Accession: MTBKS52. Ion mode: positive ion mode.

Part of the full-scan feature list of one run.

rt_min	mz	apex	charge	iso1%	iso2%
2.98	199.995	3.0e0	-	-	-
2.99	158.009	1.8e1	-	-	-
2.99	102.020	8.1e0	-	-	-
2.99	143.040	3.0e0	-	-	-
3.00	128.955	3.7e1	-	-	-
3.00	153.954	4.1e0	-	-	-
3.00	153.132	2.0e0	-	-	-
3.02	171.988	6.1e0	-	-	-
3.03	102.016	6.5e0	-	-	-
3.03	223.996	2.0e0	-	-	-
3.04	298.098	3.3e1	-	-	-
3.05	126.955	5.1e0	-	-	-
3.06	110.021	1.1e1	-	-	-
3.06	203.144	3.0e0	-	-	-
3.07	115.968	8.1e0	-	-	-
3.10	117.961	4.3e0	-	-	-
3.11	114.977	1.0e1	-	-	-
3.11	117.936	6.1e0	-	-	-
3.11	102.091	4.1e0	-	-	-
3.12	112.955	8.1e0	-	-	-
3.12	391.291	6.7e0	-	-	-
3.13	111.520	3.0e0	-	-	-
3.14	332.186	1.4e1	-	-	-
3.15	141.961	3.3e1	-	-	-
3.15	100.511	6.2e0	-	-	-
3.16	112.959	8.9e0	-	-	-
3.16	142.960	5.1e0	-	-	-
3.18	130.072	8.3e0	-	-	-
3.18	115.972	6.1e0	-	-	-
3.18	102.090	5.1e0	-	-	-
3.19	429.243	3.0e0	-	-	-
3.20	141.966	3.1e1	-	-	-
3.20	192.070	2.4e1	-	-	-
3.20	303.150	8.1e0	-	-	-
3.20	130.008	5.1e0	-	-	-
3.23	483.061	2.6e1	-	-	-
3.23	165.057	1.0e1	-	-	-
3.23	126.956	6.3e0	-	-	-
3.24	131.968	4.1e0	-	-	-
3.25	100.010	3.0e0	-	-	-
3.26	115.968	1.1e1	-	-	-
3.26	166.094	6.1e0	-	-	-
3.26	115.074	5.1e0	-	-	-
3.26	112.966	9.1e0	-	-	-
3.27	193.933	2.0e0	-	-	-
3.31	158.008	1.9e1	-	-	-
3.31	102.009	6.1e0	-	-	-
3.31	112.018	1.3e1	-	-	-
3.32	171.994	6.1e0	-	-	-
3.32	326.208	2.0e0	-	-	-
3.34	100.510	6.1e0	-	-	-
3.35	102.016	8.5e0	-	-	-
3.37	145.938	1.4e1	-	-	-
3.37	126.972	3.0e0	-	-	-
3.39	156.968	1.0e1	-	-	-
3.39	114.092	6.1e0	-	-	-
3.39	236.948	6.1e0	-	-	-
3.40	115.967	1.0e1	-	-	-
3.41	143.957	9.1e0	-	-	-
3.42	116.973	5.1e0	-	-	-
3.43	503.212	7.1e0	-	-	-
3.44	145.933	1.1e1	-	-	-
3.44	100.509	8.1e0	-	-	-
3.44	112.022	7.1e0	-	-	-
3.46	787.248	1.9e1	-	-	-
3.46	599.181	6.1e0	-	-	-
3.47	130.014	1.0e1	-	-	-
3.48	162.021	3.0e0	-	-	-
3.48	223.069	2.0e0	-	-	-
3.49	145.929	1.3e1	-	-	-
3.49	159.960	4.4e0	-	-	-
3.50	611.170	3.4e1	-	-	-
3.50	112.960	7.1e0	-	-	-
3.51	171.993	8.1e0	-	-	-
3.52	111.021	2.4e1	-	-	-
3.52	114.975	8.1e0	-	-	-
3.53	129.042	2.0e0	-	-	-
3.53	111.024	2.0e1	-	-	-
3.55	110.021	1.5e1	-	-	-
3.56	347.137	2.7e1	-	-	-
3.56	233.990	1.3e1	-	-	-
3.56	156.966	7.1e0	-	-	-
3.56	199.992	2.0e0	-	-	-
3.58	115.974	1.0e1	-	-	-
3.58	185.966	2.0e0	-	-	-
3.59	186.959	2.7e1	-	-	-
3.60	1214.206	3.2e1	-	-	-
3.60	1216.257	2.1e1	-	-	-
3.60	609.111	1.8e1	-	-	-
3.60	681.062	1.4e1	-	-	-
3.60	460.284	6.1e0	-	-	-
3.60	365.175	4.1e0	-	-	-
3.61	114.970	7.0e0	-	-	-
3.62	693.073	2.0e1	-	-	-
3.64	110.018	1.2e1	-	-	-
3.64	111.990	1.0e1	-	-	-
3.64	156.971	7.9e0	-	-	-
3.64	100.511	8.1e0	-	-	-
3.65	184.987	7.3e0	-	-	-
3.65	139.024	5.1e0	-	-	-
3.67	467.135	3.1e1	-	-	-
3.67	112.021	1.1e1	-	-	-
3.67	130.009	8.1e0	-	-	-
3.68	171.153	5.1e0	-	-	-
3.69	432.218	2.0e0	-	-	-
3.70	773.223	2.0e1	-	-	-
3.70	401.159	2.6e1	-	-	-
3.70	115.967	1.1e1	-	-	-
3.70	100.511	9.1e0	-	-	-
3.70	221.084	7.8e0	-	-	-
3.70	403.206	6.2e0	-	-	-
3.70	424.202	4.1e0	-	-	-
3.75	111.022	2.2e1	-	-	-
3.75	110.022	1.4e1	-	-	-
3.76	114.971	1.3e1	-	-	-
3.77	141.960	3.3e1	-	-	-
3.77	111.984	1.1e1	-	-	-
3.77	182.982	9.0e0	-	-	-
3.79	115.971	1.3e1	-	-	-
3.79	169.985	9.1e0	-	-	-
3.79	114.980	8.1e0	-	-	-
3.79	338.061	7.1e0	-	-	-
3.80	186.960	2.7e1	-	-	-
3.80	102.016	4.1e0	-	-	-
3.81	112.020	1.0e1	-	-	-
3.82	406.174	2.9e1	-	-	-
3.82	128.956	2.9e1	-	-	-
3.83	156.969	8.1e0	-	-	-
3.84	110.018	1.0e1	-	-	-
3.84	117.939	4.5e0	-	-	-
3.85	338.556	3.6e1	-	-	-
3.85	100.514	6.1e0	-	-	-
3.86	603.139	3.5e1	-	-	-
3.86	1214.228	3.4e1	-	-	-
3.86	609.129	2.6e1	-	-	-
3.86	629.160	8.1e0	-	-	-
3.86	143.970	9.1e0	-	-	-
3.86	599.144	5.1e0	-	-	-
3.87	112.966	6.8e0	-	-	-
3.88	113.970	3.4e1	-	-	-
3.88	1130.298	1.8e1	-	-	-
3.88	102.094	6.1e0	-	-	-
3.91	177.055	7.1e0	-	-	-
3.91	115.961	7.1e0	-	-	-
3.92	615.195	3.9e1	-	-	-
3.92	667.100	3.5e1	-	-	-
3.93	627.165	3.0e1	-	-	-
3.93	333.049	2.8e1	-	-	-
3.94	662.100	1.0e1	-	-	-
3.94	659.143	6.1e0	-	-	-
3.95	113.965	3.6e1	-	-	-
3.96	141.964	3.5e1	-	-	-
3.96	182.969	9.1e0	-	-	-
3.98	334.136	1.2e1	-	-	-
3.98	100.510	8.1e0	-	-	-
3.98	111.976	7.5e0	-	-	-
3.98	143.043	4.1e0	-	-	-
3.99	111.020	3.0e1	-	-	-
3.99	422.164	1.9e1	-	-	-
4.00	143.043	4.1e0	-	-	-
4.02	583.162	5.1e0	-	-	-
4.02	147.124	3.0e0	-	-	-
4.04	112.018	9.9e0	-	-	-
4.04	115.976	8.2e0	-	-	-
4.05	110.017	1.1e1	-	-	-
4.06	619.091	1.5e1	-	-	-
4.06	452.233	1.2e1	-	-	-
4.07	595.169	3.3e1	-	-	-
4.08	102.094	7.8e0	-	-	-
4.08	436.030	3.6e1	-	-	-
4.08	728.215	2.5e1	-	-	-
4.08	439.008	2.1e1	-	-	-
4.08	788.240	1.8e1	-	-	-
4.08	100.509	7.1e0	-	-	-
4.09	293.077	3.5e1	-	-	-
4.11	757.198	4.6e0	-	-	-
4.12	151.042	3.2e1	-	-	-
4.12	110.018	8.1e0	-	-	-
4.13	186.961	2.4e1	-	-	-
4.13	413.075	5.6e0	-	-	-
4.15	330.552	2.5e1	-	-	-
4.15	591.612	2.1e1	-	-	-
4.15	667.100	1.0e1	-	-	-
4.15	1153.296	4.3e0	-	-	-
4.16	592.121	3.7e1	-	-	-
4.16	1185.259	1.4e1	-	-	-
4.16	130.012	7.2e0	-	-	-
4.17	665.088	2.5e1	-	-	-
4.17	171.994	8.1e0	-	-	-
4.19	199.067	1.3e1	-	-	-
4.19	181.053	2.9e1	-	-	-
4.20	115.965	8.5e0	-	-	-
4.21	757.216	2.3e1	-	-	-
4.21	597.191	2.1e1	-	-	-
4.23	634.235	1.6e1	-	-	-
4.23	112.017	1.0e1	-	-	-
4.23	100.511	9.1e0	-	-	-
4.24	143.964	8.1e0	-	-	-
4.24	102.013	6.1e0	-	-	-
4.25	110.023	9.1e0	-	-	-
4.26	154.996	1.1e1	-	-	-
4.26	142.971	6.1e0	-	-	-
4.27	141.962	2.5e1	-	-	-
4.28	114.974	8.4e0	-	-	-
4.28	602.984	5.1e0	-	-	-
4.29	946.178	1.4e1	-	-	-
4.29	325.545	4.1e0	-	-	-
4.30	627.188	4.1e0	-	-	-
4.30	142.964	6.2e0	-	-	-
4.33	141.965	3.7e1	-	-	-
4.34	130.971	3.9e1	-	-	-
4.34	102.099	3.0e0	-	-	-
4.35	186.961	3.0e1	-	-	-
4.35	611.183	2.0e1	-	-	-
4.35	737.161	3.0e0	-	-	-
4.36	112.013	1.2e1	-	-	-
4.36	102.015	6.1e0	-	-	-
4.37	110.021	1.1e1	-	-	-
4.38	105.036	2.2e1	-	-	-
4.38	147.052	2.2e1	-	-	-
4.38	598.202	5.1e0	-	-	-
4.40	771.223	3.0e1	-	-	-
4.40	566.176	2.8e1	-	-	-
4.40	171.997	9.1e0	-	-	-
4.41	626.892	2.4e1	-	-	-
4.41	1411.392	2.2e1	-	-	-
4.41	177.058	1.3e1	-	-	-
4.41	377.099	4.1e0	-	-	-
4.42	340.053	2.5e1	-	-	-
4.43	579.182	2.8e1	-	-	-
4.44	724.125	9.1e0	-	-	-
4.46	114.971	1.1e1	-	-	-
4.47	142.976	4.1e0	-	-	-
4.48	611.171	2.0e1	-	-	-
4.48	155.001	9.1e0	-	-	-
4.48	100.007	3.0e0	-	-	-
4.49	736.762	1.5e1	-	-	-
4.52	111.020	3.0e1	-	-	-
4.52	339.080	1.0e1	-	-	-
4.52	100.508	6.1e0	-	-	-
4.52	114.969	9.1e0	-	-	-
4.53	241.892	5.1e0	-	-	-
4.53	127.040	4.1e0	-	-	-
4.54	102.014	6.5e0	-	-	-
4.54	117.956	6.1e0	-	-	-
4.55	112.960	1.0e1	-	-	-
4.56	111.989	1.2e1	-	-	-
4.57	496.219	1.3e1	-	-	-
4.58	757.205	3.1e1	-	-	-
4.58	156.981	1.4e1	-	-	-
4.58	515.152	6.1e0	-	-	-
4.59	169.981	1.1e1	-	-	-
4.59	139.028	4.0e0	-	-	-
4.60	111.522	5.4e0	-	-	-
4.60	143.121	3.0e0	-	-	-
4.60	511.194	2.0e0	-	-	-
4.61	115.965	1.2e1	-	-	-
4.61	114.967	1.0e1	-	-	-
4.62	241.883	3.0e0	-	-	-
4.64	137.063	1.8e1	-	-	-
4.64	102.088	9.1e0	-	-	-
4.65	578.171	1.0e1	-	-	-
4.66	543.192	2.2e1	-	-	-
4.66	256.993	4.1e0	-	-	-
4.67	609.198	2.9e1	-	-	-
4.68	156.957	7.1e0	-	-	-
4.68	100.011	3.0e0	-	-	-
4.68	145.938	1.2e1	-	-	-
4.69	331.159	3.6e1	-	-	-
4.70	154.988	1.1e1	-	-	-
4.71	111.021	3.5e1	-	-	-
4.71	137.978	2.0e0	-	-	-
4.74	437.994	1.3e1	-	-	-
4.74	158.010	2.2e1	-	-	-
4.74	340.086	1.4e1	-	-	-
4.74	114.972	1.1e1	-	-	-
4.75	766.432	3.0e0	-	-	-
4.75	111.516	3.0e0	-	-	-
4.76	595.170	3.6e1	-	-	-
4.76	141.961	2.9e1	-	-	-
4.76	344.252	1.1e1	-	-	-
4.77	145.939	1.1e1	-	-	-
4.78	111.982	1.8e1	-	-	-
4.78	110.020	1.5e1	-	-	-
4.78	100.509	9.1e0	-	-	-
4.78	171.990	8.1e0	-	-	-
4.79	139.988	8.5e0	-	-	-
4.80	159.967	1.1e1	-	-	-
4.81	207.072	1.0e1	-	-	-
4.82	158.003	1.8e1	-	-	-
4.82	145.932	1.1e1	-	-	-
4.83	202.955	3.0e0	-	-	-
4.85	854.144	3.8e1	-	-	-
4.85	805.229	3.2e1	-	-	-
4.85	857.161	1.8e1	-	-	-
4.85	112.020	1.3e1	-	-	-
4.85	805.932	1.1e1	-	-	-
4.85	840.155	1.0e1	-	-	-
4.85	815.213	1.8e1	-	-	-
4.85	624.297	1.1e1	-	-	-
4.85	1626.379	1.0e1	-	-	-
4.86	1595.349	3.0e1	-	-	-
4.87	649.094	2.5e1	-	-	-
4.87	772.841	2.3e1	-	-	-
4.87	828.194	1.3e1	-	-	-
4.87	824.626	9.1e0	-	-	-
4.87	126.961	7.1e0	-	-	-
4.87	130.010	7.1e0	-	-	-
4.87	790.176	7.1e0	-	-	-
4.87	841.104	6.1e0	-	-	-
4.88	826.163	3.0e1	-	-	-
4.88	480.110	3.0e0	-	-	-
4.89	111.018	2.6e1	-	-	-
4.90	595.166	3.4e1	-	-	-
4.90	625.185	2.0e1	-	-	-
4.93	112.017	1.6e1	-	-	-
4.94	102.094	7.1e0	-	-	-
4.95	677.226	3.8e1	-	-	-
4.95	449.126	4.5e0	-	-	-
4.96	149.034	6.6e0	-	-	-
4.96	596.172	1.2e1	-	-	-
4.96	112.964	6.1e0	-	-	-
4.97	251.199	6.1e0	-	-	-
4.99	671.200	3.9e1	-	-	-
4.99	595.181	3.8e1	-	-	-
4.99	158.008	1.8e1	-	-	-
4.99	114.973	1.2e1	-	-	-
4.99	236.944	9.1e0	-	-	-
5.00	124.969	2.0e0	-	-	-
5.03	661.190	1.2e1	-	-	-
5.04	182.969	9.1e0	-	-	-
5.06	655.192	2.6e1	1	47	-
5.06	149.952	5.7e0	-	-	-
5.07	559.190	1.2e1	-	-	-
5.09	154.980	1.5e1	-	-	-
5.09	100.513	1.0e1	-	-	-
5.11	112.017	1.4e1	-	-	-
5.11	114.974	1.2e1	-	-	-
5.11	689.071	2.0e0	-	-	-
5.12	184.978	1.0e1	-	-	-
5.12	593.153	2.0e0	-	-	-
5.12	172.002	8.1e0	-	-	-
5.12	130.013	6.1e0	-	-	-
5.13	102.099	6.1e0	-	-	-
5.14	594.289	1.3e1	-	-	-
5.14	159.963	9.1e0	-	-	-
5.14	177.056	4.1e0	-	-	-
5.15	802.224	2.5e1	-	-	-
5.15	117.940	7.1e0	-	-	-
5.15	127.973	3.0e0	-	-	-
5.16	145.936	1.2e1	-	-	-
5.16	112.960	1.1e1	-	-	-
5.16	140.960	4.1e0	-	-	-
5.17	147.972	3.0e0	-	-	-
5.18	655.200	9.1e0	-	-	-
5.19	145.932	1.4e1	-	-	-
5.19	139.996	1.2e1	-	-	-
5.20	110.021	1.6e1	-	-	-
5.20	100.509	1.2e1	-	-	-
5.23	105.033	1.0e1	-	-	-
5.23	769.176	4.1e0	-	-	-
5.23	354.103	3.2e1	-	-	-
5.23	159.967	7.4e0	-	-	-
5.23	327.135	4.1e0	-	-	-
5.25	158.007	1.9e1	-	-	-
5.25	114.971	1.4e1	-	-	-
5.25	165.987	5.1e0	-	-	-
5.26	141.963	3.4e1	-	-	-
5.26	862.196	1.7e1	-	-	-
5.27	891.209	1.9e1	-	-	-
5.27	115.965	1.3e1	-	-	-
5.27	138.982	4.1e0	-	-	-
5.28	114.975	7.1e0	-	-	-
5.28	898.157	5.1e0	-	-	-
5.29	634.095	1.5e1	-	-	-
5.30	525.143	2.0e1	-	-	-
5.30	633.081	1.8e1	-	-	-
5.30	831.185	9.1e0	-	-	-
5.32	111.522	7.1e0	-	-	-
5.34	956.200	3.0e0	-	-	-
5.34	149.954	6.1e0	-	-	-
5.35	469.028	6.1e0	-	-	-
5.38	186.964	3.4e1	-	-	-
5.39	836.287	6.1e0	1	83	-
5.39	117.932	5.1e0	-	-	-
5.40	115.966	1.6e1	-	-	-
5.40	114.978	8.7e0	-	-	-
5.40	117.957	1.1e1	-	-	-
5.40	479.132	7.0e0	-	-	-
5.40	163.134	3.0e0	-	-	-
5.41	158.011	1.5e1	-	-	-
5.42	169.977	1.4e1	-	-	-
5.43	149.958	5.1e0	-	-	-
5.44	159.971	1.1e1	-	-	-
5.44	520.238	9.7e0	-	-	-
5.45	154.995	1.0e1	-	-	-
5.45	114.972	1.0e1	-	-	-
5.45	419.152	2.0e0	-	-	-
5.46	141.962	3.8e1	-	-	-
5.46	111.985	2.0e1	-	-	-
